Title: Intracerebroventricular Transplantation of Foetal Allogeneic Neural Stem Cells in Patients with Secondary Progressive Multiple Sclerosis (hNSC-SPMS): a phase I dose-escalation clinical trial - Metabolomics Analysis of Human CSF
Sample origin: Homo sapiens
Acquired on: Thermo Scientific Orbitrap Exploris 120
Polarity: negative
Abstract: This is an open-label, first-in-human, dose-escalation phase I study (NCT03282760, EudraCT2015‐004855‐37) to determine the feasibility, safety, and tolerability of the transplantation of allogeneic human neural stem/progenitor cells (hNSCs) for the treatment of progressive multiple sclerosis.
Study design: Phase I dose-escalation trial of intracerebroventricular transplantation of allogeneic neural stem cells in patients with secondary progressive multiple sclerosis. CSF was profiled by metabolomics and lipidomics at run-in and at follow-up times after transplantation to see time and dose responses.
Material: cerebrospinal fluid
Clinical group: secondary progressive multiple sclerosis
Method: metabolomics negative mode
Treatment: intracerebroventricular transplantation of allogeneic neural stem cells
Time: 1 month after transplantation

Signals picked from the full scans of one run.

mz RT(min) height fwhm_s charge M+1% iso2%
159.0663 2.51 6.8e4 2 - - -
255.2330 2.51 6.0e5 7 - - -
669.1207 2.51 3.6e5 3 1 49 41
259.1191 2.51 3.3e5 1 - - -
593.3727 2.51 3.2e5 5 - - -
226.0073 2.51 3.1e5 3 - - -
705.0969 2.51 2.3e5 3 - - -
707.0947 2.51 1.8e5 3 - - -
307.1944 2.51 1.8e5 6 - - -
817.5793 2.51 1.7e5 8 - - -
403.2885 2.51 1.6e5 6 - - -
586.0576 2.51 1.5e5 2 - - -
613.0760 2.51 1.4e5 2 - - -
845.6105 2.51 1.4e5 4 - - -
418.3440 2.51 1.2e5 5 - - -
441.2629 2.51 1.1e5 6 - - -
513.0878 2.51 9.1e4 2 - - -
709.0554 2.51 8.3e4 2 - - -
455.2675 2.51 7.3e4 2 - - -
329.2882 2.52 1.3e5 5 - - -
88.0040 2.52 1.3e5 7 - - -
275.0544 2.52 7.2e4 3 - - -
263.2017 2.52 7.2e5 1 - - -
597.0811 2.52 5.4e5 2 1 41 24
555.4815 2.52 5.0e5 1 1 50 -
633.0576 2.52 3.0e5 1 1 45 63
93.0206 2.52 1.4e5 3 - - -
841.0805 2.52 9.5e4 4 - - -
160.0378 2.52 8.2e4 3 - - -
417.3407 2.53 4.9e5 6 - - -
449.2945 2.53 2.7e5 6 1 32 -
473.3851 2.53 2.2e5 6 1 22 -
706.0978 2.53 1.3e5 4 - - -
806.1049 2.53 1.2e5 4 - - -
407.1569 2.53 9.0e4 2 - - -
534.3538 2.53 8.0e4 4 - - -
761.5812 2.53 7.9e4 2 - - -
585.5285 2.53 7.8e4 3 - - -
391.3060 2.53 1.0e6 6 - - -
534.4095 2.53 5.9e5 6 1 18 -
239.0775 2.53 3.0e5 3 - - -
221.1215 2.53 2.4e5 7 - - -
367.2154 2.53 2.0e5 6 - - -
353.1998 2.53 1.8e5 6 - - -
103.0401 2.53 1.7e5 5 - - -
129.0557 2.53 1.2e5 6 - - -
573.0910 2.54 2.4e5 3 1 50 -
595.1019 2.54 2.3e5 2 - - -
275.0364 2.54 1.4e5 6 - - -
485.2712 2.54 1.2e5 2 - - -
291.2000 2.54 6.8e4 2 - - -
602.0894 2.54 4.5e5 1 - - -
955.1224 2.54 1.1e5 4 - - -
597.0979 2.54 9.6e4 3 - - -
137.8918 2.54 8.0e4 1 - - -
448.1180 2.55 7.4e5 1 - - -
449.1148 2.55 4.7e5 1 - - -
761.3281 2.55 3.2e5 1 - - -
662.0557 2.55 3.1e5 1 - - -
377.0037 2.55 3.1e5 1 - - -
645.0660 2.55 3.1e5 1 1 56 -
659.0815 2.55 3.0e5 1 1 39 -
375.0245 2.55 2.7e5 2 - - -
830.5919 2.55 2.5e5 8 - - -
539.0931 2.55 1.7e5 2 - - -
803.5638 2.55 1.5e5 7 - - -
944.1851 2.55 1.2e5 6 - - -
875.4936 2.55 1.1e5 6 - - -
393.1047 2.55 1.0e5 2 - - -
509.2611 2.55 7.7e4 3 - - -
397.2544 2.55 7.3e4 2 - - -
213.1860 2.55 7.2e5 1 1 15 -
315.0578 2.55 4.1e5 1 - - -
543.4817 2.55 1.7e5 1 - - -
579.3576 2.55 1.4e5 1 - - -
285.0832 2.55 1.2e5 5 - - -
248.5817 2.55 1.2e5 2 - - -
593.8739 2.55 1.1e5 5 2 113 -
661.2578 2.55 1.0e5 1 - - -
126.9359 2.55 1.0e5 2 - - -
467.1234 2.55 9.8e4 1 - - -
367.2700 2.55 6.3e4 1 - - -
510.0600 2.55 6.0e5 2 1 41 -
525.0585 2.55 4.4e5 1 1 36 -
487.0336 2.55 3.9e5 1 - - -
596.1020 2.55 1.2e5 2 - - -
597.3680 2.55 1.2e5 3 - - -
226.0072 2.56 3.7e5 1 - - -
659.0271 2.56 3.1e5 2 - - -
227.0045 2.56 2.8e5 1 - - -
451.0580 2.56 2.1e5 1 - - -
804.5761 2.56 2.0e5 9 - - -
785.0542 2.56 1.8e5 1 - - -
676.1081 2.56 1.8e5 1 - - -
525.2012 2.56 1.7e5 7 - - -
537.0954 2.56 1.6e5 2 - - -
786.0545 2.56 1.6e5 2 - - -
93.0207 2.56 1.5e5 1 - - -
451.2916 2.56 1.5e5 6 - - -
953.1229 2.56 1.6e5 2 1 68 -
391.0194 2.57 1.2e6 1 - - -
593.0792 2.57 1.2e6 1 - - -
671.0448 2.57 8.7e5 1 - - -
599.1148 2.57 8.1e5 1 1 43 -
672.0453 2.57 7.1e5 1 1 64 -
618.1014 2.57 4.7e5 1 - - -
525.0764 2.57 4.2e5 1 - - -
871.1638 2.57 1.2e6 3 - - -
725.0866 2.57 1.2e6 1 1 59 58
869.1659 2.57 1.2e6 3 - - -
91.0211 2.57 8.5e5 2 - - -
551.1478 2.57 6.1e5 2 - - -
226.0616 2.57 5.7e5 1 - - -
750.5437 2.57 4.1e5 2 - - -
236.0963 2.57 2.5e5 18 - - -
227.0218 2.58 1.4e6 1 - - -
299.0263 2.58 1.3e6 2 - - -
211.0465 2.58 1.2e6 2 - - -
150.0092 2.58 1.2e6 1 - - -
151.0064 2.58 1.2e6 1 - - -
159.9393 2.58 1.2e6 11 - - -
74.9900 2.58 7.6e5 1 - - -
671.0996 2.58 7.2e5 2 - - -
156.9447 2.58 6.5e5 12 - - -
74.9908 2.58 4.8e5 2 - - -
117.9327 2.58 2.6e5 3 - - -
135.9710 2.58 2.4e5 4 - - -
118.9328 2.58 1.3e6 19 - - -
673.0973 2.58 4.9e5 2 1 41 -
286.0645 2.58 3.8e5 1 - - -
214.8593 2.58 3.8e5 24 - - -
742.5391 2.58 3.1e5 2 1 53 -
951.1276 2.58 2.8e5 2 - - -
716.5233 2.58 2.6e5 3 - - -
103.0033 2.58 2.2e5 2 - - -
645.1304 2.58 2.2e5 3 - - -
465.3073 2.58 2.0e5 9 - - -
776.5606 2.58 2.0e5 3 - - -
112.9550 2.58 1.9e5 4 - - -
99.9257 2.59 9.7e5 9 - - -
870.1663 2.59 8.8e5 3 - - -
160.9375 2.59 4.5e5 7 - - -
136.8630 2.59 3.9e5 2 - - -
897.1847 2.59 3.0e5 2 - - -
896.1847 2.59 2.9e5 3 - - -
805.1047 2.59 2.8e5 9 - - -
297.2437 2.59 2.6e5 1 - - -
647.1279 2.59 1.9e5 4 - - -
136.8917 2.59 1.1e6 1 - - -
126.9647 2.59 6.9e5 100 - - -
872.1636 2.59 6.5e5 3 1 48 -
213.1861 2.59 6.0e5 1 - - -
134.8661 2.59 4.8e5 8 - - -
135.8949 2.59 4.6e5 2 - - -
792.5545 2.59 4.1e5 3 - - -
930.1334 2.59 3.9e5 4 - - -
766.5391 2.59 3.4e5 3 - - -
159.9425 2.59 3.0e5 6 - - -
751.5481 2.59 2.1e5 2 - - -
536.3811 2.59 1.9e5 1 - - -
929.1324 2.60 3.4e5 5 - - -
375.0425 2.60 2.1e5 2 - - -
368.2654 2.60 2.1e5 6 - - -
375.0247 2.60 1.8e5 3 - - -
441.2630 2.60 1.5e5 1 - - -
729.1780 2.60 2.2e5 5 - - -
115.0037 2.60 1.1e5 4 - - -
366.2219 2.60 1.7e5 3 - - -
374.0447 2.60 1.4e5 2 - - -
933.1297 2.60 1.3e5 3 - - -
579.3573 2.60 1.2e5 8 - - -
281.2487 2.60 1.1e5 8 - - -
804.1609 2.61 1.3e6 4 1 68 34
861.0749 2.61 1.3e6 4 1 87 65
513.0877 2.61 7.6e5 1 1 34 54
537.1321 2.61 4.9e5 1 - - -
748.1344 2.61 4.7e5 12 - - -
300.0259 2.61 2.6e5 1 - - -
817.1578 2.61 1.3e5 3 - - -
357.0505 2.61 1.3e5 2 - - -
731.1764 2.61 8.7e4 3 - - -
957.1516 2.61 8.0e4 3 - - -
523.1165 2.61 6.2e5 1 - - -
387.0609 2.61 3.7e5 1 - - -
477.1109 2.61 3.0e5 1 - - -
403.3248 2.61 2.4e5 5 - - -
540.1068 2.61 1.6e5 1 - - -
659.0273 2.61 1.6e5 1 - - -
424.0739 2.61 1.5e5 3 - - -
309.1742 2.61 1.4e5 3 - - -
655.4215 2.61 1.3e5 1 - - -
709.0563 2.61 1.2e5 3 - - -
116.9112 2.61 8.1e4 4 - - -
539.1290 2.61 7.0e4 1 - - -
647.1098 2.62 1.3e6 1 1 52 61
894.1565 2.62 8.8e5 5 - - -
449.0603 2.62 8.3e5 3 1 26 -
575.0878 2.62 7.7e5 1 1 44 -
373.0627 2.62 6.8e5 1 - - -
357.0137 2.62 5.5e5 2 1 27 -
